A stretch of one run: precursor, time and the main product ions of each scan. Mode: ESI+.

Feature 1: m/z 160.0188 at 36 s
[61.0051, 5], [62.0113, 5], [63.0207, 9], [74.0118, 4], [75.0221, 3], [77.0362, 100], [78.0380, 11], [79.0461, 3], [86.0111, 2], [87.0179, 2], [88.0304, 5], [89.0354, 59], [90.0441, 7], [91.0506, 3], [102.0473, 4], [103.0522, 13], [104.0474, 19], [105.0516, 3], [113.0389, 8], [114.0461, 5], [115.0535, 19], [116.0520, 5], [117.0571, 3], [128.0465, 2], [130.0640, 11], [131.0506, 3], [140.0515, 4], [141.0606, 2]

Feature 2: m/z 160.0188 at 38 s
[61.0051, 5], [62.0129, 7], [63.0207, 10], [65.0361, 4], [74.0136, 6], [75.0203, 4], [77.0362, 100], [78.0452, 15], [79.0443, 4], [86.0130, 3], [87.0179, 2], [88.0285, 3], [89.0354, 69], [90.0460, 9], [102.0390, 4], [103.0501, 16], [104.0474, 26], [105.0600, 4], [113.0432, 5], [114.0418, 6], [115.0535, 26], [116.0498, 4], [117.0526, 4], [130.0640, 11], [131.0506, 4], [132.0456, 2], [140.0515, 4], [141.0581, 2]

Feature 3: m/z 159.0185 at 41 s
[56.0107, 5], [61.0019, 7], [62.0129, 11], [64.0318, 6], [65.0361, 7], [67.0395, 6], [68.0485, 51], [70.0666, 100], [71.0670, 9], [72.9368, 10], [74.0154, 12], [77.0380, 26], [78.0289, 16], [79.0370, 8], [80.0480, 9], [85.0404, 96], [86.0472, 11], [89.0373, 32], [91.0546, 7], [92.0530, 8], [101.0288, 6], [104.0557, 11], [106.0479, 13], [115.0513, 22], [130.0640, 6], [131.0436, 6], [142.0684, 5], [156.0407, 7]

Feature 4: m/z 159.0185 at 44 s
[51.0233, 7], [58.0299, 9], [61.0067, 18], [63.0223, 5], [65.0443, 6], [66.0116, 5], [68.0451, 18], [69.0496, 25], [70.0598, 100], [71.0273, 16], [72.9402, 8], [75.0168, 5], [77.0398, 39], [78.0343, 26], [85.0367, 53], [86.0415, 9], [89.0392, 15], [90.0480, 11], [98.0080, 9], [101.0411, 11], [104.0557, 6], [115.0513, 19], [116.0432, 7], [117.0526, 14], [118.0398, 9], [128.0743, 7], [130.0687, 7], [145.0494, 8]

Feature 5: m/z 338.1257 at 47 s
[56.9641, 12], [65.0328, 14], [68.0468, 9], [69.0326, 14], [70.0632, 100], [71.0635, 9], [77.0416, 10], [78.0380, 12], [80.0480, 12], [82.0632, 8], [82.9963, 8], [84.0771, 20], [85.0348, 8], [86.0605, 8], [91.0546, 15], [94.9972, 11], [96.0490, 17], [97.0301, 12], [98.9786, 20], [104.0474, 11], [110.9796, 9], [112.0426, 17], [113.0650, 10], [117.0571, 10], [118.0620, 15], [120.0803, 9], [122.0230, 37], [222.0932, 9]

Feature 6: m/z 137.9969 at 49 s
[50.0111, 18], [51.0218, 9], [52.0219, 8], [55.9311, 8], [56.9610, 10], [57.9302, 8], [62.9623, 14], [65.0377, 41], [66.0332, 54], [67.0395, 32], [69.9468, 7], [74.0136, 11], [75.0079, 14], [76.0178, 34], [77.0255, 15], [78.0307, 48], [79.0407, 35], [80.0480, 22], [80.9677, 8], [85.0065, 6], [86.0111, 16], [88.0304, 8], [92.0471, 100], [93.0569, 29], [95.0610, 16], [109.0460, 6], [109.9839, 7], [113.9173, 9]

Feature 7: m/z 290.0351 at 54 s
[55.9893, 2], [56.9641, 11], [68.9646, 23], [69.9485, 2], [71.0100, 3], [73.0259, 3], [80.9677, 4], [82.9813, 13], [84.9574, 13], [94.9773, 4], [97.0261, 7], [97.9655, 3], [98.9725, 100], [101.0062, 3], [110.9731, 88], [111.9777, 2], [122.9764, 4], [124.9880, 6], [126.9653, 4], [134.9724, 4], [136.9932, 3], [152.9888, 7]

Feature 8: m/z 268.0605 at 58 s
[65.0113, 3], [92.0216, 15], [94.0384, 7], [109.0525, 3], [119.0333, 100], [120.0377, 3], [136.0585, 25]

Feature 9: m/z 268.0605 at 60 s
[67.0278, 2], [92.0216, 19], [94.0384, 8], [109.0482, 4], [119.0333, 100], [120.0332, 5], [136.0632, 30], [137.0651, 3]

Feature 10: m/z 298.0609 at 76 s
[92.0216, 11], [94.0384, 6], [119.0333, 100], [120.0377, 4], [136.0609, 54], [137.0651, 2]

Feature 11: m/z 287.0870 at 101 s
[56.0475, 17], [68.0501, 33], [70.0615, 25], [72.9402, 12], [79.0061, 8], [82.0613, 9], [82.9627, 8], [84.0809, 29], [86.0529, 21], [88.0381, 100], [89.0354, 8], [91.0506, 9], [94.0662, 9], [100.0747, 12], [112.0751, 42], [114.0549, 22], [116.0476, 9], [120.9518, 13], [124.9423, 8], [128.0604, 9], [130.0477, 35], [132.0456, 7], [139.9522, 9], [140.0733, 8], [142.0538, 17], [144.0507, 8], [146.0664, 8], [186.0739, 19]

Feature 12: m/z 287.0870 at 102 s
[60.0421, 9], [68.0485, 45], [70.0649, 23], [77.0416, 9], [80.0535, 11], [82.0613, 7], [84.0490, 20], [86.0605, 28], [88.0381, 100], [89.0412, 7], [94.0662, 13], [102.0493, 7], [108.0484, 10], [110.9818, 12], [112.0708, 33], [113.0802, 11], [114.0571, 19], [115.0557, 8], [120.9518, 12], [129.0673, 7], [130.0500, 29], [139.0508, 7], [140.0636, 7], [141.0751, 10], [142.0513, 17], [154.0688, 9], [186.0683, 28], [186.9401, 10]

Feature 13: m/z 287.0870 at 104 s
[56.0260, 8], [57.0336, 7], [60.0437, 14], [68.0468, 30], [69.0615, 8], [70.0649, 26], [72.9385, 7], [84.0452, 16], [86.0586, 45], [88.0400, 100], [92.9779, 8], [94.0622, 12], [100.0809, 10], [103.0584, 8], [112.0751, 23], [114.0592, 17], [115.0403, 10], [128.0581, 13], [128.8698, 7], [130.0477, 24], [139.0508, 14], [140.0733, 8], [142.0465, 23], [146.0590, 9], [183.0663, 7], [186.0795, 15], [225.9887, 8], [259.0794, 8]

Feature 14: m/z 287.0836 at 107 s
[55.9342, 13], [57.0321, 21], [68.0468, 36], [69.0292, 12], [70.0666, 20], [77.0380, 13], [82.0632, 16], [84.0415, 13], [86.0244, 31], [88.0400, 100], [94.0642, 17], [95.0730, 19], [104.9551, 12], [112.0751, 35], [113.0824, 18], [114.0571, 12], [115.0535, 16], [120.9540, 13], [128.0650, 18], [130.0454, 31], [130.9171, 15], [139.0556, 20], [140.0733, 19], [142.0465, 29], [143.0725, 12], [154.0688, 20], [166.0622, 16], [181.9137, 20]

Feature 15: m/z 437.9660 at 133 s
[55.9326, 8], [69.9502, 31], [71.9285, 6], [72.9368, 31], [81.9464, 7], [83.9646, 100], [85.9447, 9], [87.9594, 24], [89.9393, 11], [90.9492, 16], [93.9511, 8], [99.9602, 9], [101.9749, 20], [111.9582, 36], [112.9649, 14], [113.9369, 41], [114.9460, 24], [115.9572, 9], [116.9464, 10], [127.9539, 13], [129.9731, 17], [130.9780, 8], [131.9539, 38], [139.9546, 11], [140.9294, 7], [145.9675, 10], [151.9908, 8], [155.9487, 27]

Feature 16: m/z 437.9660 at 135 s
[55.9342, 6], [69.9485, 21], [72.9350, 35], [73.9379, 6], [81.9501, 8], [83.9646, 100], [85.9428, 9], [87.9614, 37], [89.9393, 7], [90.9511, 8], [99.9602, 16], [101.9770, 18], [111.9647, 25], [112.9649, 19], [113.9391, 43], [114.9482, 28], [115.9528, 9], [116.9243, 19], [125.9781, 9], [127.9562, 8], [129.9731, 18], [130.9757, 12], [131.9492, 35], [139.9571, 18], [143.9893, 7], [145.9650, 7], [149.9645, 8], [155.9539, 22]

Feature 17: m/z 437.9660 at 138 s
[69.9502, 15], [72.9368, 27], [81.9483, 7], [83.9646, 100], [84.9650, 7], [85.9447, 9], [87.9594, 19], [89.9412, 8], [90.9492, 14], [93.9551, 8], [96.9394, 6], [99.9581, 12], [101.9811, 13], [111.9582, 29], [112.9693, 11], [113.9413, 40], [114.9482, 20], [115.9550, 6], [116.9287, 12], [119.9301, 7], [125.9713, 10], [127.9562, 11], [129.9707, 10], [130.9897, 8], [131.9469, 31], [139.9619, 18], [152.0009, 7], [155.9487, 28]

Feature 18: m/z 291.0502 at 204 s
[65.0394, 12], [67.0529, 5], [68.9952, 17], [75.0256, 3], [77.0362, 45], [78.0398, 6], [79.0552, 3], [89.0354, 6], [91.0546, 47], [92.0550, 3], [93.0312, 4], [95.0451, 5], [103.0522, 6], [105.0285, 16], [109.0247, 5], [111.0464, 12], [115.0557, 30], [116.0542, 4], [119.0511, 15], [120.0511, 4], [123.0422, 100], [124.0451, 7], [128.0650, 4], [130.0757, 3], [131.0576, 3], [132.9005, 3], [139.0460, 14], [147.0374, 8]

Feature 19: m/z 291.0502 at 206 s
[65.0377, 10], [67.0529, 2], [68.9969, 9], [77.0362, 42], [78.0416, 4], [79.0534, 5], [83.0447, 3], [89.0392, 4], [90.0421, 3], [91.0546, 34], [92.0589, 3], [93.0312, 6], [95.0491, 5], [103.0522, 7], [105.0306, 13], [109.0289, 4], [111.0464, 13], [115.0535, 33], [116.0586, 5], [119.0489, 18], [123.0422, 100], [124.0451, 7], [128.0604, 3], [131.0506, 4], [133.0326, 3], [137.0244, 4], [139.0388, 13], [147.0398, 5]

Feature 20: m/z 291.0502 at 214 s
[65.0377, 10], [68.9952, 8], [77.0362, 44], [78.0434, 4], [79.0552, 4], [81.0340, 4], [83.0485, 3], [89.0373, 5], [91.0546, 34], [92.0589, 2], [93.0312, 4], [95.0491, 4], [101.0411, 3], [103.0542, 6], [105.0348, 11], [110.0397, 2], [111.0378, 7], [115.0535, 23], [116.0586, 3], [119.0511, 13], [123.0422, 100], [124.0474, 7], [128.0581, 2], [139.0363, 10], [143.0529, 3], [147.0398, 4], [152.0640, 2], [161.0644, 2]

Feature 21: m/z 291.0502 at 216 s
[65.0394, 10], [67.0529, 2], [68.9952, 10], [77.0380, 47], [78.0398, 7], [79.0480, 3], [89.0354, 5], [90.0421, 3], [91.0546, 47], [93.0312, 10], [95.0491, 5], [102.0452, 3], [103.0501, 5], [105.0306, 18], [109.0247, 4], [111.0464, 15], [115.0535, 34], [116.0564, 4], [119.0511, 18], [120.0511, 4], [123.0422, 100], [124.0474, 8], [131.0483, 3], [139.0412, 9], [143.0505, 3], [147.0349, 3], [152.0640, 3], [165.0697, 3]

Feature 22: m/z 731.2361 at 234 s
[123.0422, 88], [127.0367, 100], [135.0413, 42], [137.0220, 5], [139.0363, 65], [147.0448, 5], [149.0214, 10], [151.0363, 12], [153.0141, 15], [163.0361, 45], [175.0395, 10], [179.0304, 6], [187.0381, 8], [189.0526, 4], [191.0326, 26], [201.0557, 10], [203.0333, 18], [229.0471, 10], [233.0465, 12], [243.0659, 7], [245.0444, 14], [247.0599, 17], [257.0416, 23], [259.0662, 6], [269.0434, 7], [271.0608, 14], [283.0617, 7], [287.0551, 24]

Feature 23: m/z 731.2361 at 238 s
[123.0422, 77], [127.0367, 100], [135.0413, 40], [139.0363, 59], [147.0448, 5], [149.0214, 9], [151.0363, 11], [153.0166, 9], [163.0361, 44], [175.0395, 6], [177.0538, 3], [179.0359, 3], [187.0381, 7], [189.0526, 3], [191.0326, 24], [201.0557, 9], [203.0333, 18], [229.0471, 10], [233.0434, 11], [243.0627, 5], [245.0444, 15], [247.0599, 16], [257.0448, 20], [259.0596, 6], [269.0434, 6], [271.0608, 13], [283.0583, 7], [287.0551, 25]

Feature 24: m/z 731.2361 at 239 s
[123.0422, 83], [127.0367, 100], [128.0419, 3], [135.0413, 39], [137.0220, 3], [139.0363, 60], [147.0448, 4], [149.0214, 9], [151.0363, 12], [153.0192, 10], [163.0387, 45], [175.0395, 5], [179.0359, 3], [187.0381, 6], [191.0326, 26], [201.0557, 8], [203.0333, 18], [229.0471, 8], [233.0434, 10], [243.0627, 5], [245.0444, 15], [247.0599, 14], [257.0416, 21], [259.0596, 6], [269.0434, 6], [271.0608, 12], [283.0583, 7], [287.0516, 23]

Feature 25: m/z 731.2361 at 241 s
[123.0422, 84], [127.0367, 100], [135.0437, 37], [137.0267, 5], [139.0363, 61], [147.0423, 5], [149.0214, 9], [151.0363, 12], [153.0192, 13], [163.0361, 43], [175.0395, 6], [177.0538, 4], [187.0381, 7], [191.0326, 26], [201.0586, 9], [203.0333, 18], [205.0529, 4], [229.0471, 11], [233.0465, 11], [243.0690, 6], [245.0444, 17], [247.0599, 17], [257.0481, 23], [259.0629, 7], [269.0501, 7], [271.0608, 12], [283.0652, 8], [287.0551, 27]

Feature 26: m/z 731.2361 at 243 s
[123.0422, 77], [127.0391, 100], [135.0413, 42], [137.0220, 10], [139.0412, 54], [147.0448, 7], [149.0214, 14], [151.0413, 16], [153.0192, 23], [159.0428, 8], [163.0361, 49], [164.0409, 6], [175.0395, 7], [187.0437, 12], [191.0354, 25], [201.0499, 10], [203.0333, 19], [229.0533, 11], [233.0465, 15], [243.0659, 8], [245.0476, 20], [247.0599, 18], [257.0448, 25], [259.0629, 8], [269.0434, 9], [271.0608, 14], [283.0548, 11], [287.0551, 20]

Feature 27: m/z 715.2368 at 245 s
[109.0268, 9], [123.0422, 68], [127.0391, 100], [135.0413, 40], [137.0267, 22], [139.0363, 50], [147.0448, 8], [149.0264, 14], [151.0363, 13], [163.0413, 45], [175.0368, 10], [177.0566, 7], [187.0381, 14], [191.0326, 26], [201.0528, 12], [203.0333, 20], [217.0483, 8], [229.0502, 11], [233.0465, 11], [245.0444, 16], [247.0664, 15], [257.0481, 23], [258.0463, 8], [259.0596, 9], [269.0501, 10], [271.0608, 12], [283.0617, 8], [287.0585, 17]

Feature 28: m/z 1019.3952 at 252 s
[123.0422, 58], [127.0391, 78], [135.0413, 36], [139.0363, 49], [151.0413, 17], [153.0192, 14], [163.0387, 61], [179.0332, 7], [229.0594, 7], [245.0444, 100], [246.0511, 8], [247.0599, 85], [248.0611, 7], [257.0481, 12], [259.0596, 11], [271.0608, 45], [275.0537, 49], [283.0548, 15], [287.0551, 44], [289.0727, 8], [299.0543, 10], [301.0674, 8], [391.0766, 7], [393.0658, 7], [407.0778, 16], [409.0948, 17], [419.0830, 9], [527.1015, 6]

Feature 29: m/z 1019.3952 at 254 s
[123.0444, 64], [127.0391, 95], [135.0437, 40], [139.0412, 52], [151.0413, 23], [153.0217, 15], [163.0387, 65], [229.0471, 7], [245.0444, 100], [246.0511, 8], [247.0599, 95], [248.0643, 11], [257.0448, 19], [259.0629, 11], [261.0757, 7], [271.0608, 55], [275.0537, 41], [283.0583, 19], [287.0516, 60], [289.0657, 13], [299.0543, 11], [301.0746, 14], [391.0847, 8], [393.0617, 8], [407.0861, 15], [409.0948, 20], [419.0788, 8], [527.1015, 8]

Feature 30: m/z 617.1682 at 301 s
[91.0546, 27], [95.0191, 7], [119.0489, 58], [120.0556, 7], [139.0484, 9], [147.0398, 100], [148.0538, 18], [157.0801, 6], [164.9961, 7], [169.0577, 6], [200.9832, 8], [211.0674, 6], [239.0632, 7], [255.0967, 6], [287.0447, 10], [308.0336, 61], [309.0363, 17], [310.0262, 8], [321.0822, 7], [322.0618, 8], [326.0211, 6], [327.0453, 11], [329.0019, 10], [362.7086, 11], [400.9337, 7], [531.0830, 7], [576.6447, 7], [577.9376, 7]

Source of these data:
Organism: Dillenia philippinensis
Instrument: Xevo G2-S QTof
Extract: hot water (100 °C, 30 min)
Latitude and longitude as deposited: 32.88 N, 117.23 W
Material: fruit peel water extract
Data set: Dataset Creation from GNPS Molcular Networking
